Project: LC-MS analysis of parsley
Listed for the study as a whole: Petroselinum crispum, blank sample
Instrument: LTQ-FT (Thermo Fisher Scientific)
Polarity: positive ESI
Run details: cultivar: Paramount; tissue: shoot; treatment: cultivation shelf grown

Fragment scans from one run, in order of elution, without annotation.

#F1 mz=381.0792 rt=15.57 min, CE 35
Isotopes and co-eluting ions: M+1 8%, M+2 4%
162.0228 = 10; 178.8873 = 13; 200.9595 = 95; 218.9229 = 100; 245.0670 = 7; 251.0378 = 34; 334.9369 = 8; 336.0797 = 18; 362.3881 = 28; 363.1559 = 45

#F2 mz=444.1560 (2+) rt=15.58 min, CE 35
213.1541 = 9; 236.2862 = 7; 245.1168 = 6; 340.0443 = 100; 340.7268 = 19; 397.9227 = 5; 399.2042 = 10; 424.9615 = 18; 427.3689 = 5; 471.0857 = 9

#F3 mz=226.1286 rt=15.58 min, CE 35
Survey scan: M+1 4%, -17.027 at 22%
162.9509 = 10; 180.0825 = 2; 208.9446 = 100

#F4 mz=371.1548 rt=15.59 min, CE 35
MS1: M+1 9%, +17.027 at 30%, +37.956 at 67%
132.9461 = 86; 147.1251 = 20; 177.1649 = 66; 283.2221 = 56; 298.7910 = 21; 309.2197 = 30; 325.0008 = 77; 327.2027 = 31; 352.3946 = 100; 353.2623 = 100

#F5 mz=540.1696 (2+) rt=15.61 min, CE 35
372.7169 = 33; 468.7151 = 23; 480.1496 = 100; 521.9820 = 69

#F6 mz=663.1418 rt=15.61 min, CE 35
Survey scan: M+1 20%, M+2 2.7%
437.1407 = 6; 454.3037 = 12; 455.0453 = 100

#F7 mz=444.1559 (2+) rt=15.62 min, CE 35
236.3542 = 2; 340.0052 = 100; 340.7165 = 6; 369.7100 = 5; 380.4776 = 2; 398.0698 = 4; 419.0287 = 7; 425.1020 = 7; 426.6189 = 8; 427.2754 = 4

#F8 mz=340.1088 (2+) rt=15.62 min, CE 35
145.0051 = 14; 162.9193 = 29; 208.8205 = 15; 213.0032 = 16; 235.9571 = 100; 296.0613 = 9; 316.9516 = 49; 364.9774 = 4; 425.1180 = 37; 471.1963 = 86

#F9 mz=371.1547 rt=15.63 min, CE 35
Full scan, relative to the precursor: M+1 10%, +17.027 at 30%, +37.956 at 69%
115.0127 = 26; 132.1518 = 16; 133.0736 = 100; 176.9949 = 27; 220.9066 = 23; 282.9780 = 35; 309.0490 = 33; 327.2256 = 43; 352.2719 = 98; 353.3248 = 83

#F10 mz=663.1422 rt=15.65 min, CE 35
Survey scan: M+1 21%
437.0945 = 9; 454.2963 = 10; 455.1554 = 100

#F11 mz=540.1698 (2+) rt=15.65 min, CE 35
436.6260 = 100; 461.6783 = 65

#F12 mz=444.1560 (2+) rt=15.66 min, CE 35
211.2590 = 2; 340.0483 = 100; 340.7011 = 19; 399.0753 = 16; 426.8712 = 6; 471.1634 = 4

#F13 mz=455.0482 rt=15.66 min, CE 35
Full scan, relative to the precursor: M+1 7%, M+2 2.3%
319.1172 = 3; 320.9716 = 2; 349.1414 = 16; 351.1764 = 4; 391.1273 = 2; 393.1289 = 7; 419.1505 = 10; 437.0138 = 100

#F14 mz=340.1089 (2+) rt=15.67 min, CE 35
144.9793 = 14; 162.9551 = 30; 208.9236 = 16; 212.9146 = 16; 235.9530 = 100; 296.0419 = 9; 316.9752 = 53; 365.0378 = 5; 425.0066 = 37; 471.1440 = 86

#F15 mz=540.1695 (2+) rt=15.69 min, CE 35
353.2342 = 100; 407.4578 = 80

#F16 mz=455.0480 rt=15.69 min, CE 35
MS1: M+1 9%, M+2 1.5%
307.0424 = 4; 319.0279 = 3; 349.1426 = 15; 351.0858 = 2; 393.1468 = 6; 409.1051 = 3; 419.0757 = 12; 437.0411 = 100

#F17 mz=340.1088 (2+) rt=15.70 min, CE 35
144.9158 = 12; 162.9203 = 27; 208.9463 = 15; 213.0446 = 13; 235.9409 = 100; 296.1056 = 8; 317.0312 = 45; 365.0349 = 5; 424.9979 = 36; 471.1515 = 82

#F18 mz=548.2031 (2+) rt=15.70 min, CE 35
172.8992 = 15; 280.5973 = 13; 310.4193 = 15; 340.5153 = 49; 369.2587 = 13; 444.2362 = 100; 451.1774 = 34; 487.1486 = 14; 503.2862 = 15; 529.0309 = 24

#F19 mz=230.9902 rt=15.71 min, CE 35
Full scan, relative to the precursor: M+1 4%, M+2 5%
142.9175 = 13; 168.0148 = 24; 184.0107 = 58; 186.1471 = 13; 187.0372 = 22; 188.9992 = 14; 207.1963 = 25; 212.0537 = 65; 213.0355 = 100; 216.1015 = 48

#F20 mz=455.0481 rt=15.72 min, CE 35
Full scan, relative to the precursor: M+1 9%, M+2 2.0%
263.0230 = 2; 306.9808 = 3; 319.0352 = 3; 349.0852 = 18; 351.0600 = 3; 393.0892 = 6; 419.1196 = 12; 437.0453 = 100

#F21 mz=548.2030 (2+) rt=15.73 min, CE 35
310.4907 = 62; 313.4596 = 63; 321.1763 = 27; 340.0218 = 41; 386.5934 = 25; 444.3577 = 100; 445.0618 = 28; 485.0834 = 25; 530.7283 = 75; 531.8803 = 28

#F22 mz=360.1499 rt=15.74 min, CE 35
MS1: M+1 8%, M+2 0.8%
194.0430 = 9; 207.1689 = 10; 212.1189 = 13; 253.3049 = 9; 283.1163 = 11; 285.8563 = 12; 324.8174 = 100; 329.7982 = 12; 332.3775 = 22; 342.7551 = 97

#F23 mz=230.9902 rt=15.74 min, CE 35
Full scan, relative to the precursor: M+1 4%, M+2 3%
139.9486 = 16; 142.0802 = 17; 167.9404 = 36; 168.8935 = 23; 183.9657 = 85; 184.9810 = 34; 207.0331 = 41; 212.0055 = 79; 213.0751 = 100; 216.1297 = 41

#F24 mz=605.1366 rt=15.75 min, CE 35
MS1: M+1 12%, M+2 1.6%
397.1321 = 100; 471.0508 = 8

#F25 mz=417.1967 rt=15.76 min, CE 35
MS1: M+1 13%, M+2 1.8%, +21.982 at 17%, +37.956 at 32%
177.0309 = 10; 289.2257 = 10; 329.2901 = 14; 335.2782 = 12; 342.4072 = 10; 370.2870 = 10; 371.1897 = 40; 381.3833 = 10; 393.9759 = 22; 399.2800 = 100

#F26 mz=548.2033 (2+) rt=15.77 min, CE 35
293.3082 = 32; 296.5335 = 30; 310.1856 = 79; 353.3686 = 30; 377.2604 = 26; 403.2169 = 38; 443.8853 = 79; 467.6668 = 49; 530.7786 = 100; 531.5722 = 52

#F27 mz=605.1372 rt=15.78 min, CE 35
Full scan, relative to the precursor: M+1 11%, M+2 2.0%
397.1261 = 100; 413.1213 = 2; 471.2865 = 3

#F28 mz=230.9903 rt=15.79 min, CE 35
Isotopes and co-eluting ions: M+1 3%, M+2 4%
140.0399 = 24; 167.9614 = 27; 183.9933 = 100; 185.0244 = 33; 185.9884 = 43; 203.1466 = 22; 207.1065 = 21; 212.2334 = 65; 213.1183 = 90; 216.0615 = 47

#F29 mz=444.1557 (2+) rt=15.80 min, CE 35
296.4097 = 10; 315.0543 = 7; 340.0560 = 100; 398.2483 = 20; 425.9929 = 20; 426.6495 = 8

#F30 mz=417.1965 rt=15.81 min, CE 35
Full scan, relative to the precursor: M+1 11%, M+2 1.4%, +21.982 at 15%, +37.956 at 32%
197.1883 = 12; 223.2186 = 10; 293.3461 = 12; 313.9741 = 11; 325.8124 = 11; 345.3213 = 12; 388.0508 = 28; 393.8481 = 43; 399.2992 = 100; 408.6532 = 13

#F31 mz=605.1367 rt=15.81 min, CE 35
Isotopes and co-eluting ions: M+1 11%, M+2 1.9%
397.1500 = 100; 471.1995 = 6

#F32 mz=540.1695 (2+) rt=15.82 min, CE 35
260.6134 = 55; 443.3505 = 67; 517.6147 = 72; 522.0120 = 100

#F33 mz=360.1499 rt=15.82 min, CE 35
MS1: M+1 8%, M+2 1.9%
241.1842 = 11; 288.8508 = 12; 297.3121 = 27; 314.2996 = 13; 324.9602 = 100

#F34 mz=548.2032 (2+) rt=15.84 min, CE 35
176.7844 = 16; 281.7369 = 10; 309.4130 = 100; 327.2310 = 12; 350.4442 = 13; 356.1005 = 21; 398.2087 = 13; 444.7123 = 14; 502.7494 = 12; 529.5028 = 20

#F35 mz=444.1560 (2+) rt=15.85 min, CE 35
151.7227 = 17; 339.6490 = 100; 352.3325 = 21; 398.2140 = 66; 421.0135 = 33

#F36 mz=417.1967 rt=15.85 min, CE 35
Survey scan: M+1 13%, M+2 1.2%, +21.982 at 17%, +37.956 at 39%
178.1134 = 15; 248.2538 = 15; 319.0488 = 14; 361.9608 = 15; 370.7691 = 37; 381.6690 = 19; 393.6606 = 31; 398.8821 = 100; 399.4923 = 40; 401.0212 = 14

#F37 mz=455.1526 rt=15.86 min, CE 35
307.0673 = 3; 319.1362 = 3; 321.0820 = 2; 349.0524 = 12; 351.0525 = 3; 393.0502 = 5; 419.1772 = 10; 437.0493 = 100

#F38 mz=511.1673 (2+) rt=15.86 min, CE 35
413.1758 = 40; 433.2040 = 80; 464.8061 = 48; 493.3211 = 100

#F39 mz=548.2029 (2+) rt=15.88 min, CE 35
297.4734 = 30; 309.2839 = 100; 310.4634 = 26; 362.0453 = 54; 397.3209 = 36; 398.3338 = 32; 398.9374 = 40; 452.0666 = 70; 496.3618 = 30; 528.1662 = 46

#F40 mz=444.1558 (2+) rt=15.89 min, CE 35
191.1116 = 7; 301.9822 = 8; 317.1274 = 15; 337.7487 = 7; 340.1886 = 100; 341.9064 = 10; 371.5595 = 6; 397.9895 = 7; 416.2207 = 6; 426.0359 = 7

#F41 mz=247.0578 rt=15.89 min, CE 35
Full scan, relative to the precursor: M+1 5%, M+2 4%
85.9912 = 37; 121.0737 = 4; 122.9527 = 5; 173.2076 = 5; 186.9647 = 4; 199.0759 = 5; 201.0681 = 20; 217.1067 = 7; 223.2626 = 7; 228.9391 = 100

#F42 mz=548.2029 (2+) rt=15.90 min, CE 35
213.1479 = 4; 235.9159 = 3; 296.4292 = 2; 310.4544 = 4; 340.0872 = 80; 362.3979 = 7; 363.1856 = 3; 443.8834 = 100; 529.9678 = 2; 530.9499 = 4

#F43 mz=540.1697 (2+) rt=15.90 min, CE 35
349.1998 = 89; 393.2724 = 100

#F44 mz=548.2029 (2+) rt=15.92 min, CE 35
282.0074 = 8; 297.8846 = 9; 309.4658 = 100; 362.8149 = 16; 443.0667 = 15; 444.1375 = 16; 450.1918 = 42; 452.0052 = 11; 460.5707 = 8; 503.6815 = 13

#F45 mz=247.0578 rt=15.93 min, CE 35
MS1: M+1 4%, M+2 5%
86.0069 = 58; 122.8716 = 4; 159.0459 = 4; 166.8649 = 6; 177.1503 = 4; 181.8763 = 5; 200.9899 = 14; 204.8919 = 4; 228.1791 = 13; 229.0589 = 100

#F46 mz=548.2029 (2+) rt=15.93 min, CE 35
309.2770 = 10; 310.2898 = 9; 340.1260 = 70; 376.6153 = 3; 399.6952 = 4; 408.6969 = 5; 443.9009 = 100; 449.9080 = 5; 503.6456 = 5; 530.5932 = 4

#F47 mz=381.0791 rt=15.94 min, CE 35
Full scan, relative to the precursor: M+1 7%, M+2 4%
179.0436 = 8; 201.0501 = 92; 218.9543 = 100; 246.9789 = 10; 251.0208 = 11; 291.2458 = 12; 336.0961 = 11; 345.1194 = 15; 362.2114 = 12; 363.0661 = 46

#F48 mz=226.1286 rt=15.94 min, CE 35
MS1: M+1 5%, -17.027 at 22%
162.8230 = 10; 208.8056 = 100

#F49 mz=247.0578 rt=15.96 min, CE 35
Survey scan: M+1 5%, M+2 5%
86.0160 = 55; 149.1074 = 4; 159.0231 = 3; 162.9288 = 4; 170.0770 = 2; 170.9115 = 3; 172.9920 = 13; 201.1056 = 12; 229.1037 = 100; 231.8404 = 3

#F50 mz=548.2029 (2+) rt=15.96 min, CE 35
209.0346 = 3; 296.3983 = 3; 340.1564 = 65; 345.3795 = 3; 399.9031 = 2; 438.0473 = 4; 443.8846 = 100; 450.1093 = 3; 481.5289 = 3; 530.5464 = 6

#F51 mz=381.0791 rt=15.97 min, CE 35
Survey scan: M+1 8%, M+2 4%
130.0388 = 9; 179.0188 = 6; 201.0309 = 100; 219.0108 = 81; 250.9756 = 8; 290.9577 = 8; 305.0571 = 8; 336.0390 = 11; 345.1548 = 6; 363.0005 = 49

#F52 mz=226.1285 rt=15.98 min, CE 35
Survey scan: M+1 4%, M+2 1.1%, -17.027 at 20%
162.8288 = 10; 208.8554 = 100

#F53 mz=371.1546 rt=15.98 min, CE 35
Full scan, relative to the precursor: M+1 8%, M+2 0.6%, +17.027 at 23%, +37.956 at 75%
133.0258 = 58; 177.1481 = 29; 237.0974 = 26; 254.9540 = 22; 280.7070 = 26; 282.8964 = 22; 289.7415 = 39; 309.3676 = 22; 325.2234 = 19; 353.2882 = 100

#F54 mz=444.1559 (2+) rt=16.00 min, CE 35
297.0493 = 6; 309.0930 = 7; 325.3148 = 3; 340.0499 = 100; 340.6641 = 18; 398.0534 = 10; 399.1216 = 5; 408.8827 = 3; 426.2315 = 7; 471.3252 = 5

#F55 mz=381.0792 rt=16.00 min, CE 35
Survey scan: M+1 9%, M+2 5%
130.0177 = 10; 200.9660 = 100; 219.0515 = 81; 251.1652 = 21; 305.1524 = 10; 319.0057 = 9; 336.0149 = 12; 337.1504 = 8; 345.3071 = 12; 363.2179 = 61

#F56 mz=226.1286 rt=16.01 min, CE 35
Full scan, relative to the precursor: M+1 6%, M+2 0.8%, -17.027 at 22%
162.8926 = 11; 208.8367 = 100

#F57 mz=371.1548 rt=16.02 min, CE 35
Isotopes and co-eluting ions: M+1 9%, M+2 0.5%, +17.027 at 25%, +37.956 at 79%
132.9187 = 42; 177.2131 = 30; 236.9979 = 60; 309.3438 = 63; 311.0911 = 11; 325.3135 = 20; 334.9332 = 14; 352.4327 = 100; 353.2873 = 65; 353.9863 = 18

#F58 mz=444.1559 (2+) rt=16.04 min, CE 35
162.6648 = 4; 234.0064 = 4; 281.0941 = 4; 297.0936 = 7; 340.0026 = 100; 340.6486 = 21; 384.1534 = 3; 398.1960 = 7; 399.1505 = 21; 427.2520 = 6

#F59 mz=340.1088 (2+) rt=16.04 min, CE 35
144.9945 = 16; 162.9547 = 35; 208.8380 = 17; 212.9462 = 15; 235.3751 = 11; 235.9921 = 100; 295.9263 = 13; 317.0235 = 57; 425.0512 = 44; 471.0978 = 96

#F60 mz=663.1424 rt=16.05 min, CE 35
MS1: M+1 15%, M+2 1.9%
437.0151 = 9; 455.1100 = 100

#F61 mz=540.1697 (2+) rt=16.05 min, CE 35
371.3580 = 47; 522.3702 = 100

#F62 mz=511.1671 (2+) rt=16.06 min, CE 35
276.6767 = 36; 349.3427 = 43; 360.9014 = 50; 385.4402 = 39; 413.2962 = 25; 479.5412 = 57; 493.0480 = 100; 494.0564 = 61; 517.3286 = 95

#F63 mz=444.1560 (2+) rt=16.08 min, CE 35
309.0345 = 3; 325.3425 = 2; 340.0951 = 100; 399.2684 = 6; 424.9103 = 5; 426.1554 = 6; 471.0791 = 8

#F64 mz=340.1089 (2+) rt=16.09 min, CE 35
144.9794 = 14; 162.9283 = 28; 208.9063 = 14; 212.9332 = 15; 235.9305 = 100; 294.0182 = 5; 295.8832 = 11; 316.9583 = 52; 425.0169 = 34; 471.1230 = 85

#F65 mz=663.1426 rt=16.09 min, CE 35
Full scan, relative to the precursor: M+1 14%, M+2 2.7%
436.9952 = 6; 455.1035 = 100; 643.1660 = 2

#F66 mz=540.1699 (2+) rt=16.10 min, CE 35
495.2003 = 100

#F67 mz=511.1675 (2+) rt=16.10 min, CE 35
309.5703 = 100; 318.8528 = 54; 331.4575 = 37; 335.5117 = 50; 413.1827 = 50; 451.2657 = 50; 493.5905 = 83

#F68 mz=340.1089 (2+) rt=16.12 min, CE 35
145.0126 = 13; 162.9322 = 26; 208.9260 = 15; 213.0281 = 14; 236.0270 = 100; 296.0589 = 7; 316.9442 = 48; 365.0213 = 5; 425.0270 = 38; 471.1096 = 83

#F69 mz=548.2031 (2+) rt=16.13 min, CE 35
205.3173 = 22; 309.4330 = 23; 310.3156 = 63; 340.3035 = 33; 341.1893 = 100; 355.5770 = 25; 373.2354 = 27; 414.6536 = 22; 450.8552 = 37; 491.5307 = 23

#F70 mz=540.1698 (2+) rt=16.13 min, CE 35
284.2159 = 58; 425.8116 = 53; 474.4033 = 82; 523.1041 = 100

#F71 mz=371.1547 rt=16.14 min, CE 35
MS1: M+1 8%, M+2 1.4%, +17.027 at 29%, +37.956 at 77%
133.1048 = 16; 177.0657 = 68; 236.9049 = 72; 280.8671 = 100; 283.2097 = 32; 309.1205 = 46; 324.7045 = 44; 325.3958 = 43; 327.2454 = 16; 353.3226 = 28

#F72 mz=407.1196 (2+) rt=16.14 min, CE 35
175.9367 = 8; 215.0781 = 7; 236.1021 = 7; 245.1141 = 15; 274.2774 = 7; 302.3982 = 100; 303.1078 = 80; 327.9400 = 8; 376.7069 = 19; 388.9372 = 35

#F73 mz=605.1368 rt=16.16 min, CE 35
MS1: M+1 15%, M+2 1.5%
397.0792 = 100; 471.2432 = 5

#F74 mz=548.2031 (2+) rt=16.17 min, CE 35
310.3159 = 25; 340.2565 = 89; 340.9709 = 100; 357.0059 = 27; 415.0732 = 43; 417.0886 = 32; 444.5426 = 74; 525.3354 = 23; 530.4472 = 30; 539.9478 = 30

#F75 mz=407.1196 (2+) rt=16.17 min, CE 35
199.0821 = 12; 215.2904 = 13; 245.1853 = 13; 263.0007 = 17; 274.0532 = 7; 285.8513 = 9; 302.8013 = 100; 325.8604 = 19; 333.0004 = 9; 389.1075 = 41

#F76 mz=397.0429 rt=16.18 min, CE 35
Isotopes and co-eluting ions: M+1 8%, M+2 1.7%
248.9440 = 46; 260.9848 = 50; 262.9892 = 58; 280.9774 = 48; 306.9498 = 100; 308.9910 = 11; 335.0721 = 69; 351.1066 = 60; 378.3919 = 9; 379.0341 = 80

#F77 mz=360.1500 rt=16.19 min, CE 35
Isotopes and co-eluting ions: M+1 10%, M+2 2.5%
106.1113 = 3; 296.2835 = 6; 298.2248 = 7; 299.3293 = 6; 316.1586 = 8; 324.9298 = 23; 336.4187 = 3; 341.4168 = 100; 342.0664 = 6; 342.7136 = 16

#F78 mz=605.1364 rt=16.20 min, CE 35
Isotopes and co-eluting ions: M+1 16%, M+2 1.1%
397.0604 = 100; 471.2052 = 7

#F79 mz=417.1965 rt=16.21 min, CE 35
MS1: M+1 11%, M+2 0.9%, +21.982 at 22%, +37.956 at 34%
177.0257 = 17; 210.1591 = 10; 305.1908 = 14; 328.4088 = 20; 356.7360 = 13; 370.7328 = 41; 387.3218 = 17; 393.8033 = 52; 398.7072 = 30; 399.3528 = 100

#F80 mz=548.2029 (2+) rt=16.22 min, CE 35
309.3408 = 25; 310.5234 = 11; 340.2844 = 61; 357.0272 = 11; 378.0641 = 12; 444.5222 = 100; 467.9665 = 44; 503.7461 = 25; 529.7515 = 18; 531.9797 = 22

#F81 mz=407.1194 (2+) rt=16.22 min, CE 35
215.2430 = 7; 244.9950 = 7; 259.1001 = 6; 273.8213 = 8; 302.7887 = 100; 325.4095 = 7; 326.1801 = 7; 361.2488 = 14; 388.5435 = 14; 389.2307 = 20

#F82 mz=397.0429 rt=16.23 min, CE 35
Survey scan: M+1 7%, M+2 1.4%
249.0140 = 45; 261.0016 = 43; 262.9181 = 56; 272.9898 = 10; 280.9544 = 40; 306.9044 = 100; 309.0715 = 12; 335.1331 = 64; 351.0314 = 52; 378.9756 = 86

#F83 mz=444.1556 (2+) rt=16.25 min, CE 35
283.1730 = 8; 339.8668 = 100; 354.2433 = 8; 398.1092 = 55; 425.4784 = 19; 426.7123 = 21

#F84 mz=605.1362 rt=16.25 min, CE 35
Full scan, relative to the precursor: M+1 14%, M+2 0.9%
397.0759 = 100; 471.2468 = 6

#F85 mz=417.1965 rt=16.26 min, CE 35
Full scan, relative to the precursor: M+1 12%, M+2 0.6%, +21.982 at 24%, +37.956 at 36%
282.9420 = 41; 315.3592 = 61; 357.3782 = 38; 371.4077 = 42; 372.0445 = 77; 381.7375 = 61; 388.3152 = 38; 394.2455 = 51; 399.3498 = 100; 400.2622 = 42

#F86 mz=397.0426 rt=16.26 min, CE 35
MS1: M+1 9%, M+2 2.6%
249.0355 = 38; 261.0365 = 43; 263.0181 = 59; 272.9642 = 11; 280.9854 = 44; 289.0383 = 9; 306.9754 = 100; 335.1217 = 59; 351.1181 = 54; 378.9644 = 78

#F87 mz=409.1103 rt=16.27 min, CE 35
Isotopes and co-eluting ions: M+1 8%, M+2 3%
303.1861 = 10; 304.3172 = 22; 305.1134 = 5; 318.8132 = 9; 324.6902 = 3; 347.2650 = 3; 362.9315 = 10; 365.3820 = 3; 372.9616 = 3; 391.1699 = 100

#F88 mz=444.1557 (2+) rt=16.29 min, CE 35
281.2687 = 17; 296.0753 = 16; 297.0737 = 12; 326.4448 = 14; 331.3651 = 14; 335.2826 = 20; 340.0070 = 100; 342.4649 = 19; 398.0654 = 38; 400.1826 = 15

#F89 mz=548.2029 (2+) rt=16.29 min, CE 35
297.3244 = 17; 298.2419 = 12; 309.3943 = 100; 310.3309 = 25; 362.4846 = 32; 443.7971 = 11; 502.6963 = 13; 504.1232 = 9; 525.7640 = 24; 529.7910 = 25

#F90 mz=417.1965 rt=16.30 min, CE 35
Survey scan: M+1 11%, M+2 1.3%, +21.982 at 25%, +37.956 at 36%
164.1266 = 11; 215.2033 = 11; 282.9571 = 9; 313.1202 = 8; 337.0945 = 8; 371.3229 = 25; 381.2945 = 13; 397.0599 = 9; 398.3130 = 17; 399.2719 = 100

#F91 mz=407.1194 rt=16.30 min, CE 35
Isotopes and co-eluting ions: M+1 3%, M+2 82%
275.3336 = 5; 303.2025 = 2; 319.0180 = 7; 321.0150 = 5; 344.9434 = 7; 346.9570 = 3; 363.0272 = 14; 373.1538 = 4; 391.0176 = 100; 400.1524 = 3

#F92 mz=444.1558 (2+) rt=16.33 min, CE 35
279.9644 = 7; 301.9460 = 6; 307.4201 = 14; 310.1937 = 7; 312.2224 = 12; 317.4858 = 9; 340.0710 = 100; 342.1217 = 7; 356.2388 = 7; 408.5073 = 7

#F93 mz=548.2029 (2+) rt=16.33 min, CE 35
180.1116 = 5; 309.3962 = 100; 310.1213 = 11; 355.4458 = 6; 444.1897 = 13; 502.2657 = 5; 503.5012 = 12

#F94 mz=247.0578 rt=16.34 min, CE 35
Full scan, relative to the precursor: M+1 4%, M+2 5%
83.9437 = 3; 85.9874 = 91; 108.8930 = 4; 133.9815 = 4; 151.1077 = 5; 177.1590 = 5; 177.9126 = 4; 191.2290 = 3; 201.0275 = 32; 229.0760 = 100

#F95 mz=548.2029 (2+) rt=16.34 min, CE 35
309.5075 = 16; 317.0596 = 8; 340.0804 = 50; 442.6469 = 17; 443.8777 = 100; 466.9901 = 10; 489.4849 = 8; 503.4092 = 6; 886.7254 = 8; 888.2622 = 7

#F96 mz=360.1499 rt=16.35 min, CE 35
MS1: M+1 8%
163.0914 = 15; 166.1656 = 23; 198.0157 = 29; 263.2872 = 25; 271.9679 = 41; 286.1290 = 51; 303.3139 = 16; 312.6726 = 13; 315.7050 = 24; 324.7476 = 100

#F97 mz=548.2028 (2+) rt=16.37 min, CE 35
309.4551 = 100; 310.5279 = 19; 338.7706 = 11; 339.9471 = 9; 376.1510 = 9; 392.7134 = 15; 434.4791 = 9; 443.4735 = 11; 444.1328 = 10; 503.8012 = 17

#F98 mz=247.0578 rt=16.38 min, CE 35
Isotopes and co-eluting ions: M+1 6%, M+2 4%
85.9502 = 100; 106.9579 = 3; 116.0250 = 4; 133.9115 = 5; 172.0287 = 3; 188.9614 = 13; 201.0166 = 57; 203.0833 = 5; 229.1298 = 100; 229.8534 = 6

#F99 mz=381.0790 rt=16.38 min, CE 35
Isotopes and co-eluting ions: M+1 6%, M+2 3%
130.0570 = 21; 201.0032 = 67; 218.9384 = 66; 251.2746 = 6; 319.0792 = 26; 334.9020 = 9; 337.1487 = 10; 345.0407 = 20; 352.6551 = 5; 363.0722 = 100

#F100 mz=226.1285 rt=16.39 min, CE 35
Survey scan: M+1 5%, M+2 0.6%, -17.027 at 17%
162.8759 = 9; 208.8289 = 100
